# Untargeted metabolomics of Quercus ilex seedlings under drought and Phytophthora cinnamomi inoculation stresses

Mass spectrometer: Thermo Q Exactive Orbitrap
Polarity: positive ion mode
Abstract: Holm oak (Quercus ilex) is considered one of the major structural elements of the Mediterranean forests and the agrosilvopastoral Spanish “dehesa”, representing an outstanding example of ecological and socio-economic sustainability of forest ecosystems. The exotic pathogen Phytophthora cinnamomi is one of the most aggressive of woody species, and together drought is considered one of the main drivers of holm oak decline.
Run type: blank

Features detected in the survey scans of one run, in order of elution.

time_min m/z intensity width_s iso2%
12.55 183.062 6.9e5 107 -
12.55 764.833 5.0e5 36 -
12.55 222.929 3.7e5 7 -
12.55 192.159 3.6e5 4 -
12.55 346.957 3.6e5 14 -
12.56 217.104 1.4e6 152 -
12.56 171.062 5.8e5 89 -
12.56 243.106 4.6e5 14 -
12.56 311.255 4.5e5 12 -
12.56 116.972 4.0e5 6 -
12.56 139.988 3.1e5 4 -
12.56 295.151 3.1e5 2 -
12.56 334.915 4.0e5 3 -
12.56 182.029 3.9e5 10 -
12.57 254.899 7.9e5 79 -
12.57 107.037 7.5e5 12 -
12.57 199.057 4.3e5 96 -
12.57 113.096 3.8e5 11 -
12.57 397.292 3.3e5 7 -
12.57 298.282 2.9e5 3 -
12.58 563.464 1.0e6 3 -
12.58 588.819 5.0e5 32 -
12.58 402.902 3.0e5 2 -
12.58 302.936 3.0e5 6 -
12.58 149.006 1.6e6 16 -
12.58 149.007 1.5e6 8 -
12.58 166.064 8.7e5 68 -
12.58 331.208 4.4e5 4 -
12.58 223.130 4.3e5 10 -
12.58 215.089 3.6e5 2 -
12.58 272.185 2.8e5 4 -
12.59 225.109 9.6e5 146 -
12.59 383.204 3.4e5 6 -
12.59 328.159 3.2e5 5 -
12.59 267.120 4.1e5 12 -
12.59 335.255 3.9e5 2 -
12.59 241.104 3.4e5 2 -
12.59 368.841 2.6e5 2 -
12.60 758.816 3.7e5 23 -
12.60 118.086 3.7e5 7 -
12.60 71.988 2.9e5 3 -
12.60 628.858 9.7e5 109 -
12.60 258.926 9.0e5 52 -
12.60 498.850 7.1e5 51 -
12.60 316.870 5.4e5 49 -
12.60 170.957 4.9e5 89 -
12.60 156.963 4.2e5 2 -
12.60 504.815 3.8e5 3 -
12.60 174.032 3.8e5 14 -
12.60 164.001 3.7e5 5 -
12.60 223.166 3.4e5 6 -
12.60 770.850 2.8e5 3 -
12.61 259.094 6.1e5 124 -
12.61 570.435 4.2e5 3 -
12.61 202.946 3.3e5 2 -
12.61 195.099 4.6e5 129 -
12.62 436.879 9.6e5 77 -
12.62 144.063 9.3e5 75 -
12.62 213.109 8.3e5 126 -
12.62 89.115 5.5e5 104 -
12.62 229.141 4.7e5 18 -
12.62 231.084 4.5e5 9 -
12.62 116.972 3.5e5 4 -
12.62 233.087 3.2e5 2 -
12.62 211.130 1.5e6 153 -
12.62 187.094 7.7e5 118 -
12.62 107.037 7.0e5 5 -
12.62 155.032 4.9e5 13 -
12.62 128.055 4.1e5 20 -
12.62 408.880 3.5e5 3 -
12.63 249.064 3.5e5 3 -
12.63 385.292 3.3e5 10 -
12.63 589.479 9.2e5 7 -
12.64 249.109 8.4e5 131 -
12.64 261.131 8.2e5 110 -
12.64 201.073 5.7e5 109 -
12.64 566.837 4.7e5 33 -
12.64 84.081 4.6e5 29 -
12.64 724.793 3.3e5 3 -
12.64 116.990 1.4e6 8 -
12.64 227.125 6.5e5 88 -
12.64 253.177 5.9e5 126 -
12.64 647.569 3.8e5 11 -
12.64 656.806 3.5e5 2 -
12.64 72.081 3.5e5 2 -
12.64 281.172 3.1e5 7 -
12.65 504.867 7.0e5 83 -
12.65 253.141 6.5e5 101 -
12.65 447.217 3.7e5 5 -
12.65 113.096 3.6e5 13 -
12.65 168.995 1.9e6 88 -
12.65 322.887 7.4e5 69 -
12.65 153.070 3.9e5 9 -
12.65 192.159 3.2e5 8 -
12.66 161.056 4.8e5 87 -
12.66 269.208 4.5e5 12 -
12.66 295.188 3.3e5 3 -
12.66 116.993 3.7e5 9 -
12.66 408.919 2.6e5 3 -
12.67 339.236 3.4e5 4 -
12.68 116.982 1.6e6 5 -
12.68 209.114 7.6e5 117 -
12.68 346.859 5.8e5 50 -
12.68 155.001 4.9e5 26 -
12.68 346.910 4.7e5 39 -
12.68 86.096 4.7e5 121 -
12.68 489.264 4.2e5 19 -
12.68 269.136 4.1e5 26 -
12.68 331.208 4.1e5 3 -
12.68 237.074 3.8e5 2 -
12.68 180.904 3.8e5 4 -
12.68 302.936 3.7e5 5 -
12.68 429.318 3.5e5 5 -
12.69 239.125 8.4e5 128 -
12.69 199.057 4.2e5 4 -
12.69 335.255 3.7e5 4 -
12.69 114.040 4.3e5 9 -
12.69 352.876 4.2e5 34 -
12.69 205.068 3.7e5 3 -
12.70 215.125 7.4e5 128 -
12.70 241.104 4.0e5 8 -
12.70 207.099 3.2e5 3 -
12.70 412.862 2.9e5 3 -
12.70 149.007 1.3e6 4 -
12.70 107.037 7.2e5 3 -
12.70 203.183 6.0e5 104 -
12.70 221.938 5.6e5 75 -
12.70 273.167 4.7e5 38 -
12.70 167.988 4.3e5 12 -
12.70 531.386 3.0e5 2 -
12.71 130.159 2.0e6 148 -
12.71 149.006 1.6e6 8 -
12.71 430.862 1.4e6 82 -
12.71 373.205 6.8e5 103 -
12.71 153.079 4.7e5 65 -
12.71 513.369 3.2e5 3 -
12.71 452.844 6.7e5 76 -
12.71 217.032 6.6e5 48 -
12.71 160.045 6.3e5 40 -
12.71 156.963 2.9e5 4 -
12.72 138.091 5.2e5 64 -
12.72 520.831 4.0e5 19 -
12.72 231.011 3.8e5 3 -
12.72 301.159 3.6e5 63 -
12.72 480.850 3.3e5 6 -
12.72 246.898 3.3e5 3 -
12.72 104.107 4.3e5 5 -
12.72 152.082 3.8e5 11 -
12.72 314.885 3.7e5 16 -
12.73 136.969 5.7e5 67 -
12.74 269.097 1.3e6 101 -
12.74 164.128 5.7e5 93 -
12.74 374.858 5.4e5 48 -
12.74 120.019 5.0e5 33 -
12.74 138.989 4.8e5 134 -
12.74 269.172 3.8e5 3 -
12.74 572.803 3.4e5 3 -
12.74 758.816 3.2e5 2 -
12.74 149.018 1.6e6 16 -
12.74 184.169 9.8e5 129 -
12.74 204.976 4.1e5 13 -
12.74 182.029 4.0e5 3 -
12.74 170.993 3.8e5 8 -
12.74 334.914 3.5e5 2 -
12.74 213.073 3.4e5 9 -
12.75 312.888 5.9e5 95 -
12.75 174.081 5.1e5 72 -
12.75 193.055 9.7e5 67 -
12.75 235.010 3.7e5 8 -
12.75 702.862 3.2e5 6 -
12.76 562.519 1.9e6 3 -
12.76 107.049 1.6e6 3 -
12.76 615.429 1.3e6 3 -
12.76 590.549 1.1e6 3 -
12.76 419.351 1.0e6 3 -
12.76 592.529 8.8e5 3 -
12.76 831.610 7.8e5 3 -
12.76 621.445 7.2e5 3 -
12.76 316.212 5.0e5 91 -
12.76 599.451 2.9e5 1 -
12.76 331.209 5.4e5 2 -
12.76 272.185 3.3e5 3 -
12.77 294.888 2.0e6 84 -
12.77 123.080 7.7e5 117 -
12.77 331.158 7.5e5 121 -
12.77 80.948 5.2e5 70 -
12.77 174.061 1.7e6 94 -
12.77 149.006 1.7e6 8 -
12.77 116.981 1.7e6 9 -
12.77 201.100 1.2e6 61 -
12.77 201.102 1.2e6 13 -
12.77 577.537 8.4e5 3 -
12.77 531.476 4.1e5 2 -
12.77 119.987 3.3e5 5 -
12.77 405.259 3.2e5 3 -
12.77 531.386 3.2e5 3 -
12.77 269.009 2.7e5 3 -
12.78 305.157 5.0e5 95 -
12.78 436.828 4.3e5 39 -
12.78 316.870 4.1e5 6 -
12.78 572.854 3.9e5 8 -
12.78 223.130 3.8e5 9 -
12.79 203.113 1.5e6 94 -
12.79 225.146 7.0e5 115 -
12.79 239.088 5.0e5 57 -
12.79 186.912 4.7e5 62 -
12.79 285.167 4.1e5 6 -
12.79 346.957 4.0e5 4 -
12.79 368.841 4.0e5 8 -
12.79 225.999 3.8e5 8 -
12.79 139.988 3.6e5 5 -
12.79 164.001 3.4e5 4 -
12.79 143.950 3.2e5 3 -
12.79 107.037 7.0e5 7 -
12.79 591.270 4.3e5 6 -
12.79 339.236 3.1e5 3 -
12.80 278.923 9.6e5 61 -
12.80 167.065 5.2e5 31 -
12.80 393.297 4.4e5 26 -
12.80 281.172 4.0e5 6 -
12.80 273.167 3.7e5 8 -
12.80 231.011 3.3e5 4 -
12.80 127.073 5.9e5 77 -
12.80 159.967 5.8e5 57 -
12.81 116.982 1.5e6 3 -
12.81 201.119 1.3e6 111 -
12.81 167.988 3.8e5 3 -
12.81 116.990 1.5e6 12 -
12.81 120.102 4.3e5 12 -
12.81 153.070 4.1e5 9 -
12.81 389.250 3.4e5 3 -
12.82 267.032 5.1e5 70 -
12.82 155.031 4.1e5 9 -
12.82 297.240 3.6e5 3 -
12.82 216.056 3.1e5 2 -
12.83 199.057 4.4e5 14 -
12.83 156.026 3.1e5 3 -
12.83 128.055 4.2e5 8 -
12.84 284.889 7.9e5 54 -
12.84 442.845 5.9e5 44 -
12.84 227.089 5.6e5 98 -
12.84 143.068 5.4e5 95 -
12.84 235.010 3.7e5 2 -
12.84 116.982 1.5e6 2 -
12.84 139.063 6.0e5 77 -
12.84 243.106 3.8e5 10 -
12.84 251.125 3.4e5 4 -
12.84 153.948 2.9e5 2 -
12.85 362.875 1.6e6 85 -
12.85 220.967 4.4e5 60 -
12.85 184.102 4.3e5 30 -
12.85 341.266 3.5e5 3 -
12.85 155.104 1.1e6 77 -
12.85 267.193 4.4e5 4 -
12.85 647.569 3.1e5 3 -
12.85 271.151 3.1e5 4 -
12.86 129.030 1.9e6 86 -
12.86 180.904 3.5e5 4 -
12.86 122.081 3.4e5 4 -
12.86 71.988 3.2e5 6 -
12.87 127.048 4.9e5 19 -
12.87 167.031 4.2e5 17 -
12.87 165.088 3.5e5 5 -
12.87 150.127 3.5e5 3 -
12.87 408.918 3.2e5 4 -
12.87 201.043 3.1e5 3 -
12.87 222.929 3.0e5 4 -
12.87 155.001 3.6e5 4 -
12.87 90.091 3.3e5 3 -
12.88 412.862 3.4e5 3 -
12.88 129.054 3.2e5 2 -
12.89 551.443 1.8e6 3 -
12.89 262.907 1.5e6 51 -
12.89 107.037 7.0e5 3 -
12.89 244.901 5.3e5 93 -
12.89 212.100 3.3e5 3 -
12.89 223.166 3.2e5 2 -
12.89 123.099 3.1e5 2 -
12.89 119.987 2.9e5 2 -
12.89 331.209 2.8e5 3 -
12.90 255.156 9.5e5 136 -
12.90 147.050 9.1e5 58 -
12.90 567.416 6.3e5 3 -
12.90 216.922 5.4e5 109 -
12.90 269.208 4.8e5 14 -
12.90 316.869 4.0e5 9 -
12.90 205.068 3.8e5 8 -
12.90 171.149 3.3e5 9 -
12.90 302.936 3.3e5 4 -
12.90 101.099 3.1e5 5 -
12.90 201.037 4.6e5 9 -
12.90 246.898 3.2e5 3 -
12.90 510.832 3.1e5 1 -
12.90 179.040 2.9e5 3 -
12.90 207.099 2.8e5 3 -
12.91 143.035 1.5e6 72 -
12.91 324.216 6.9e5 29 -
12.91 104.107 3.9e5 12 -
12.91 346.957 3.3e5 2 -
12.92 133.030 8.8e5 12 -
12.92 186.912 4.2e5 6 -
12.92 118.086 3.6e5 4 -
12.92 75.100 1.0e6 113 -
12.92 153.052 3.0e5 4 -
12.93 379.230 6.4e5 41 -
12.93 157.047 5.9e5 112 -
12.93 87.078 5.0e5 3 -
12.93 156.026 3.8e5 9 -
12.93 172.094 3.4e5 5 -
12.93 281.172 4.3e5 12 -
12.93 128.019 3.9e5 5 -
12.93 139.988 3.8e5 2 -
12.93 273.167 3.0e5 2 -
12.94 156.071 9.9e5 30 -
12.94 129.054 3.2e5 3 -
12.94 223.166 3.1e5 2 -
12.94 141.088 1.7e6 100 -
12.94 591.271 3.7e5 8 -
12.94 101.060 3.3e5 3 -
12.94 197.042 3.0e5 2 -
12.94 101.099 2.7e5 3 -
12.95 107.037 7.7e5 4 -
12.95 152.082 4.0e5 5 -
12.95 285.167 3.9e5 4 -
12.95 368.841 2.8e5 2 -
12.95 114.040 3.8e5 12 -
12.95 237.074 3.6e5 14 -
12.96 73.013 4.6e5 45 -
12.96 442.300 4.3e5 4 -
12.96 251.125 4.2e5 11 -
12.96 335.255 3.1e5 2 -
12.97 110.008 1.6e6 75 -
12.97 136.112 6.3e5 108 -
12.97 314.885 4.1e5 8 -
12.97 588.818 4.0e5 2 -
12.97 201.102 1.2e6 9 -
12.97 143.038 5.2e5 62 -
12.97 241.104 4.0e5 3 -
12.97 301.159 3.2e5 4 -
12.98 156.954 9.1e5 75 -
12.98 352.876 3.9e5 10 -
12.98 331.208 3.4e5 3 -
12.98 339.236 2.9e5 3 -
12.98 171.099 1.7e6 94 -
12.98 124.937 5.9e5 65 -
12.98 222.929 3.5e5 3 -
12.99 226.900 1.8e6 81 -
12.99 340.893 1.2e6 74 -
12.99 267.156 5.1e5 112 -
12.99 236.983 5.0e5 41 -
12.99 229.141 3.7e5 6 -
12.99 249.184 3.1e5 3 -
12.99 211.094 7.6e5 113 -
12.99 231.011 3.5e5 5 -
12.99 284.987 3.1e5 3 -
13.00 199.094 7.5e5 22 -
13.00 548.503 4.2e5 4 -
13.01 338.232 1.4e6 98 -
13.01 185.006 1.9e6 77 -
13.01 424.845 9.0e5 51 -
13.01 267.120 4.5e5 15 -
13.02 149.006 2.0e6 14 -
13.02 144.032 1.9e6 95 -
13.02 138.066 5.4e5 87 -
13.02 152.082 4.1e5 4 -
13.02 128.055 3.9e5 8 -
13.02 219.107 3.8e5 2 -
13.02 397.292 3.4e5 3 -
13.02 213.073 3.4e5 2 -
13.02 119.982 5.8e5 67 -
13.02 269.009 3.6e5 3 -
13.02 171.149 3.4e5 3 -
13.02 216.056 2.7e5 3 -
13.03 393.297 4.1e5 11 -
13.03 288.871 3.2e5 4 -
13.03 233.048 9.4e5 31 -
13.03 247.102 9.0e5 38 -
13.03 233.147 6.5e5 39 -
13.03 560.820 5.7e5 39 -
13.03 96.962 2.9e5 3 -
13.04 121.053 9.8e5 69 -
13.04 492.833 7.3e5 33 -
13.04 223.130 4.0e5 7 -
13.04 141.002 3.7e5 6 -
13.04 489.264 3.2e5 2 -
13.04 162.030 6.6e5 62 -
13.04 133.041 5.0e5 31 -
13.04 205.068 3.5e5 2 -
13.04 118.086 3.4e5 3 -
13.05 175.025 8.5e5 19 -
13.05 408.880 4.6e5 17 -
13.05 312.888 4.2e5 3 -
13.05 156.026 4.0e5 3 -
13.05 335.255 3.9e5 3 -
13.05 418.879 1.7e6 98 -
13.05 486.867 1.4e6 101 -
13.05 153.043 1.0e6 86 -
13.05 256.889 5.9e5 44 -
13.05 207.017 4.1e5 3 -
13.05 284.987 3.7e5 3 -
